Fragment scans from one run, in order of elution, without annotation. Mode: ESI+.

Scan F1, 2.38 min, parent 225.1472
Small peaks (<10%) at m/z 147.0807, 127.0754.
Mid-size peaks (10-30%) at m/z 123.0806, 95.0493, 111.0805, 137.0963, 107.0857, 189.1277, 71.0495, 105.0335, 147.1170, 165.1278, 95.0856, 119.0856, 93.0700, 109.0650, 121.1013, 105.0701, 139.0756, 97.0650, 167.1070, 81.0702, 133.1013, 121.0648, 161.0963, 109.1014, 125.0964, 123.1169, 208.1403, 151.1124, 179.1068, 165.0911.
Big peaks (>30%) at m/z 225.1469, 207.1384, 99.0442, 149.0964.

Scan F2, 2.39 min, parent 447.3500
Big peaks (>30%) at m/z 125.0963, 99.0443, 123.0805, 95.0493, 149.0598, 107.0857, 153.0912, 209.1175, 95.0857, 109.0650, 125.0600, 97.0648, 143.1068, 101.0600, 127.0754, 135.0807, 85.0648, 139.0757, 81.0702, 111.0806, 127.1122, 165.0911, 163.1122, 71.0495, 167.0710, 151.0757, 93.0699, 83.0494, 155.1070, 123.0441, 109.1013, 393.2279, 133.1010, 183.1017, 141.0912, 375.2177.

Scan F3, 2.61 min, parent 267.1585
Mid-size peaks (10-30%) at m/z 249.1483, 99.0442, 209.1176, 109.0649, 121.1013, 231.1379, 107.0856, 189.1275, 93.0700, 123.0806, 191.1067, 149.0962, 71.0495, 95.0856, 119.0857, 81.0701, 167.1068, 165.0911, 83.0494, 207.1384, 105.0701, 121.0650, 145.1014, 135.0806, 166.0864, 147.1170, 125.0597, 111.0806, 85.0649, 125.0962, 101.0596, 133.1013, 163.1117, 171.1169, 97.0649.
Big peaks (>30%) at m/z 267.1568.

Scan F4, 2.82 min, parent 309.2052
Mid-size peaks (10-30%) at m/z 71.0495, 223.1329, 165.0914, 147.1170, 85.0650, 95.0857, 93.0701, 81.0701, 137.0964, 121.1013, 83.0493, 135.0805, 109.1013, 119.0857, 193.1225, 99.0805, 127.1118, 145.1014, 149.0961, 153.0912, 127.0756, 95.0493, 133.1013, 151.1121, 105.0701, 292.1981.
Big peaks (>30%) at m/z 99.0442, 291.1951, 309.2036, 163.1119, 123.0806, 125.0962, 273.1844, 205.1226, 109.0649, 107.0856.

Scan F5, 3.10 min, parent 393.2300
Mid-size peaks (10-30%) at m/z 213.1122, 175.0971, 99.0442, 107.0856, 95.0856, 123.0806, 233.1157, 111.0806, 109.0650, 93.0700, 71.0495, 99.0805, 149.0963, 81.0702, 83.0858, 121.1013, 127.1121, 95.0492, 135.0806, 163.1118, 153.0918, 119.0858, 109.1014, 83.0494, 205.1228, 97.1013, 155.1064, 189.1119, 133.1015, 85.0650, 359.2068, 127.0754, 157.0861, 105.0700.
Big peaks (>30%) at m/z 393.2253, 125.0962.

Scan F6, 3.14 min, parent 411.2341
Small peaks (<10%) at m/z 135.0806, 105.0701, 119.0858, 141.0915, 165.0914.
Mid-size peaks (10-30%) at m/z 125.0963, 99.0442, 107.0856, 123.0806, 81.0701, 121.1014, 167.1068, 93.0701, 85.0649, 95.0856, 109.0649, 149.0962, 127.1119, 109.1013, 153.0912, 97.1013, 83.0493, 155.1068, 97.0650, 101.0599, 127.0753, 189.1118, 209.1168, 71.0495, 95.0494, 375.2152, 227.1274, 151.0756, 163.1119, 139.1119.
Big peaks (>30%) at m/z 411.2356.

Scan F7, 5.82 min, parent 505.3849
Small peaks (<10%) at m/z 153.8592, 416.8673, 271.7278, 82.9703.
Mid-size peaks (10-30%) at m/z 89.0597.
Big peaks (>30%) at m/z 505.3860.

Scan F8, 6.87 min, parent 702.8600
Small peaks (<10%) at m/z 362.9265, 59.0497, 397.6839, 89.0601, 427.9870, 127.9267, 57.9216, 65.0879.
Big peaks (>30%) at m/z 226.9517, 158.9640, 90.9768.

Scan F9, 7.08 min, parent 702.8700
Small peaks (<10%) at m/z 59.0497, 526.6776, 294.9390, 87.0440, 638.8146, 227.9529, 89.0599, 122.8733.
Mid-size peaks (10-30%) at m/z 362.9268.
Big peaks (>30%) at m/z 226.9518, 158.9642, 90.9768.

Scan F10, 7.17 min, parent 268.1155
Small peaks (<10%) at m/z 187.1157, 98.9843, 173.1010, 208.0943, 132.9875, 73.0287, 102.0630, 86.0600, 194.0792, 89.0600, 88.0474, 195.1221, 226.2544, 57.0341, 100.0757, 251.2001.
Mid-size peaks (10-30%) at m/z 268.1152, 158.9644.
Big peaks (>30%) at m/z 186.1128, 172.0971, 101.0599, 90.9768, 87.0442.

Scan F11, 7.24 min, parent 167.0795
Small peaks (<10%) at m/z 125.0710, 125.0905, 88.0475, 84.0445, 148.0874, 109.0761, 59.0609, 149.0708, 125.1069, 69.0450, 150.0658, 83.0606, 149.0817, 121.0761.
Mid-size peaks (10-30%) at m/z 125.0822.
Big peaks (>30%) at m/z 124.0871, 87.0442, 167.0796.

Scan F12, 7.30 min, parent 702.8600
Small peaks (<10%) at m/z 59.0497, 294.9382, 227.9560, 89.0598, 405.2770, 430.9191, 387.9266, 519.1877, 101.1288, 137.8342.
Mid-size peaks (10-30%) at m/z 362.9260.
Big peaks (>30%) at m/z 226.9519, 158.9643, 90.9767.

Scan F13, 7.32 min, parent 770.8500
Small peaks (<10%) at m/z 430.9125, 294.9381, 387.9798, 297.9771, 427.1103, 322.7256, 329.4104, 257.8779, 144.9983, 239.0449, 105.0595, 56.8912.
Mid-size peaks (10-30%) at m/z 362.9274.
Big peaks (>30%) at m/z 226.9518, 158.9643, 90.9767.

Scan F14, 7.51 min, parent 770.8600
Small peaks (<10%) at m/z 430.9127, 294.9431, 227.9569, 108.1108, 502.9495, 428.7323, 267.7319, 272.1012.
Mid-size peaks (10-30%) at m/z 362.9268.
Big peaks (>30%) at m/z 226.9518, 158.9642, 90.9767.

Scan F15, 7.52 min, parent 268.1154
Small peaks (<10%) at m/z 187.1167, 98.9845, 208.0945, 173.1013, 194.0788, 102.0632, 132.9874, 73.0287, 86.0601, 83.0856, 198.9962, 57.0339, 251.2005.
Mid-size peaks (10-30%) at m/z 268.1155, 158.9643.
Big peaks (>30%) at m/z 186.1126, 90.9767, 172.0970, 101.0598, 87.0442.

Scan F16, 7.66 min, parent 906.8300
Small peaks (<10%) at m/z 873.8259, 190.8803, 141.1705, 380.6956, 112.8802, 54.0845.
Mid-size peaks (10-30%) at m/z 362.9267, 430.9122.
Big peaks (>30%) at m/z 226.9518, 158.9643, 90.9767.

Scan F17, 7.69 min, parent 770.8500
Small peaks (<10%) at m/z 430.9142, 227.9550, 294.9383, 159.9679.
Mid-size peaks (10-30%) at m/z 362.9269.
Big peaks (>30%) at m/z 226.9519, 158.9643, 90.9767.

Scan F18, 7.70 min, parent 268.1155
Small peaks (<10%) at m/z 172.9774, 226.2533, 69.0704, 83.0855, 268.1115, 187.1164, 97.1014, 91.9802, 86.0602, 57.0704, 60.0449, 200.1283, 226.9523, 222.1290, 71.0859, 173.1004, 149.9620.
Mid-size peaks (10-30%) at m/z 158.9643, 186.1127, 172.0970, 87.0442, 101.0598.
Big peaks (>30%) at m/z 90.9768.

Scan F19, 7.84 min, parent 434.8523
Small peaks (<10%) at m/z 248.9010, 232.9301, 202.1073, 113.9219, 206.9677, 340.7504, 355.3356, 342.1183, 133.9093, 131.0402, 69.0885, 52.9055.
Mid-size peaks (10-30%) at m/z 288.9222.
Big peaks (>30%) at m/z 90.9768, 220.9347.

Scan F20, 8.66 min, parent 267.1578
Small peaks (<10%) at m/z 84.9601, 237.9072, 231.1389, 57.0339, 185.1323, 66.0694, 57.9241, 78.1105.
Mid-size peaks (10-30%) at m/z 59.0497, 209.1171, 99.0440, 249.1489, 244.8860.
Big peaks (>30%) at m/z 267.1570.

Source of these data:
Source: Homo sapiens
Acquired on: Q Exactive
Sample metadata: extract: ethanol-water (9:1); method: C18 reverse phase, positive ESI, Q Exactive; material: arm skin swab; time: day 3
